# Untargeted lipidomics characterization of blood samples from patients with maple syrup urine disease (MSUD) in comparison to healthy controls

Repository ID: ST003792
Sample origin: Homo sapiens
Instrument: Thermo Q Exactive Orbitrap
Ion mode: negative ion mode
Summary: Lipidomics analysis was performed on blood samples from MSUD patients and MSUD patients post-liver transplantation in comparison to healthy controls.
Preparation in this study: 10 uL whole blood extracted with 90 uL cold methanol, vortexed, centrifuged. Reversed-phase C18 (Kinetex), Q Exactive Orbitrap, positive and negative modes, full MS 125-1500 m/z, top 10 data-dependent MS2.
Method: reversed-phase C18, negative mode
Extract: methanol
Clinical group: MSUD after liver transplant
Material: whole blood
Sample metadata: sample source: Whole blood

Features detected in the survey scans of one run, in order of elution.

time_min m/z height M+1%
1.01 223.0280 4.8e5 4
1.01 239.0595 3.3e5 3
1.29 234.9756 4.1e5 -
1.39 473.2183 4.4e6 29
1.41 235.9735 4.7e5 -
1.44 293.2125 2.9e5 -
1.44 295.2279 9.2e5 20
1.45 265.1480 1.1e6 12
1.46 376.2261 2.9e5 26
1.47 445.2000 1.1e6 24
1.51 297.1531 1.7e6 17
1.57 319.2280 3.2e5 22
1.62 199.1697 1.6e6 14
1.66 295.2279 1.0e6 21
1.68 297.2435 3.3e6 20
1.69 311.1688 6.8e6 18
1.70 544.2684 4.0e5 30
1.73 674.1836 2.0e6 43
1.73 632.1731 1.2e6 41
1.73 674.2192 6.2e5 46
1.79 378.2417 3.9e6 20
1.80 271.2280 4.3e5 17
1.82 526.3151 9.2e5 26
1.82 269.2123 3.1e5 19
1.83 293.1794 4.7e5 14
1.86 325.1843 9.4e6 20
1.89 571.2891 4.8e5 28
1.89 496.2683 3.6e5 23
1.90 452.2785 3.4e5 23
1.92 380.2573 1.9e6 19
1.92 552.3310 9.5e5 31
1.94 638.3315 6.0e5 34
1.95 450.2628 2.9e5 24
1.96 482.3488 5.9e5 31
1.98 409.2362 5.8e5 20
1.99 626.3467 2.9e5 37
1.99 540.3309 4.5e5 29
2.00 522.2838 6.2e5 26
2.01 339.1999 7.8e6 21
2.01 602.3467 1.7e6 35
2.02 578.3466 7.3e6 31
2.02 524.2782 1.2e6 31
2.02 504.3095 2.7e5 25
2.04 417.2107 3.2e5 31
2.05 500.2785 6.3e6 28
2.05 581.2875 7.6e5 59
2.06 476.2784 2.0e6 24
2.08 301.2173 1.3e6 20
2.08 664.4200 9.8e5 40
2.08 458.3490 6.8e5 28
2.09 227.2012 6.1e6 15
2.10 1093.6135 1.4e6 61
2.11 277.2172 2.8e6 19
2.11 526.2934 7.8e5 30
2.11 297.2435 5.2e5 19
2.12 604.3623 6.2e5 31
2.13 299.2591 5.1e5 21
2.14 554.3462 6.0e7 29
2.14 480.3094 3.0e6 24
2.14 1049.6791 1.9e6 56
2.14 540.3309 1.1e6 24
2.14 636.3499 7.1e5 30
2.15 524.2993 2.2e7 27
2.15 281.2485 2.6e6 18
2.15 599.3203 1.8e6 29
2.15 484.3643 1.0e6 32
2.15 1019.6320 8.2e5 57
2.15 502.2942 3.6e5 32
2.17 684.4096 5.3e5 39
2.17 640.3470 4.5e5 34
2.17 608.3209 3.2e5 40
2.17 473.2826 2.9e5 36
2.17 947.6107 2.8e5 53
2.17 546.2814 2.8e5 22
2.18 452.2784 1.7e7 23
2.18 654.3627 1.2e6 34
2.18 652.3835 4.0e5 36
2.19 253.2172 5.7e6 17
2.19 622.3363 1.2e6 33
2.19 467.3742 5.2e5 35
2.20 580.3622 6.8e6 31
2.20 327.2331 2.5e6 23
2.21 537.4161 7.1e5 37
2.21 550.3152 4.1e5 29
2.21 682.3944 3.5e5 -
2.24 407.3168 3.2e5 26
2.25 478.2940 9.9e6 26
2.25 650.3678 1.3e6 36
2.25 538.3515 7.7e5 32
2.25 437.2674 5.7e5 22
2.25 443.2948 5.0e5 26
2.25 457.3173 3.1e5 25
2.25 386.2736 3.1e5 23
2.25 726.4570 2.8e5 -
2.26 241.2170 2.6e6 16
2.26 540.3672 1.9e6 29
2.26 528.3096 1.9e6 31
2.26 445.3324 4.5e5 31
2.27 303.2329 1.9e7 22
2.27 568.3620 1.0e6 33
2.27 1121.6452 7.1e5 55
2.29 279.2328 5.0e7 20
2.29 438.2999 1.1e6 23
2.29 740.4724 6.0e5 36
2.29 361.2361 6.0e5 19
2.29 578.3466 3.6e5 32
2.29 559.4731 3.4e5 -
2.30 436.2833 7.5e6 24
2.30 223.0279 5.7e5 -
2.30 239.0593 3.8e5 -
2.30 678.3990 3.6e5 48
2.30 609.5283 3.1e5 45
2.31 566.3827 8.9e5 33
2.31 692.4509 3.3e5 36
2.31 466.2939 2.9e5 17
2.33 539.4318 9.2e5 36
2.33 341.2698 3.2e5 22
2.34 462.2993 2.5e6 28
2.34 329.2488 1.7e6 25
2.34 267.2330 9.4e5 18
2.34 464.3158 3.6e5 33
2.35 486.3801 5.8e5 28
2.36 594.3415 7.6e5 33
2.36 708.4462 4.3e5 39
2.37 561.3797 1.0e6 36
2.38 305.1973 5.0e5 16
2.38 562.3514 2.9e5 -
2.40 582.3776 2.7e7 31
2.40 305.2485 2.5e6 24
2.40 508.3402 9.6e5 32
2.40 890.5037 6.7e5 46
2.40 900.5243 5.2e5 -
2.40 568.3618 4.4e5 30
2.40 898.5087 4.1e5 47
2.40 712.4416 3.2e5 45
2.40 664.3808 2.7e5 -
2.41 255.2326 3.5e8 17
2.41 511.4729 7.4e6 33
2.41 337.2361 3.5e6 20
2.41 778.5970 2.7e6 45
2.41 270.1698 9.9e5 -
2.41 872.4931 5.6e5 -
2.41 561.4371 4.0e5 42
2.41 447.3481 3.2e5 30
2.41 680.4152 3.0e5 -
2.42 874.5087 4.2e6 52
2.42 533.4550 1.6e6 38
2.42 585.5283 1.4e6 49
2.42 949.5293 5.9e5 49
2.42 271.2865 4.5e5 -
2.42 567.4630 3.9e5 40
2.42 450.2989 3.6e5 26
2.42 315.2539 3.3e5 -
2.44 480.3095 7.9e6 26
2.44 564.3451 3.1e5 -
2.44 866.5729 3.1e5 45
2.44 865.5079 2.9e5 -
2.44 578.3464 3.8e5 -
2.46 902.5399 9.6e5 55
2.46 891.5312 6.9e5 55
2.47 695.3120 1.2e7 39
2.47 904.5553 1.0e6 51
2.47 864.5608 8.7e5 48
2.47 698.2868 6.3e5 -
2.47 681.2963 4.0e5 -
2.47 795.2737 3.8e5 53
2.47 506.3250 3.3e5 20
2.48 281.2484 9.1e7 20
2.48 363.2517 1.1e6 22
2.48 917.5475 1.1e6 -
2.48 802.4878 1.1e6 47
2.48 611.5445 8.3e5 44
2.48 593.4789 7.3e5 36
2.48 205.6371 4.0e5 -
2.48 882.5136 3.8e5 51
2.48 873.4968 2.9e5 -
2.50 858.5137 3.7e6 48
2.50 331.2643 2.6e6 25
2.50 828.5035 7.1e5 -
2.50 568.3986 5.2e5 40
2.50 933.5348 4.2e5 -
2.50 591.3900 3.9e5 34
2.50 606.3779 3.0e5 44
2.51 465.3041 1.4e7 32
2.51 703.4559 1.0e6 39
2.51 389.2910 7.1e5 29
2.51 223.0278 4.7e5 -
2.51 622.3726 4.2e5 -
2.51 239.0593 3.4e5 -
2.53 856.4981 8.9e5 46
2.53 846.5502 7.0e5 46
2.53 562.3513 3.8e5 28
2.54 464.3145 7.7e6 22
2.54 466.3302 7.2e5 30
2.54 884.5291 4.9e5 53
2.54 605.4061 3.5e5 -
2.54 829.5072 3.4e5 -
2.54 493.3536 2.7e5 37
2.55 269.2485 5.4e6 18
2.55 888.5607 1.2e6 54
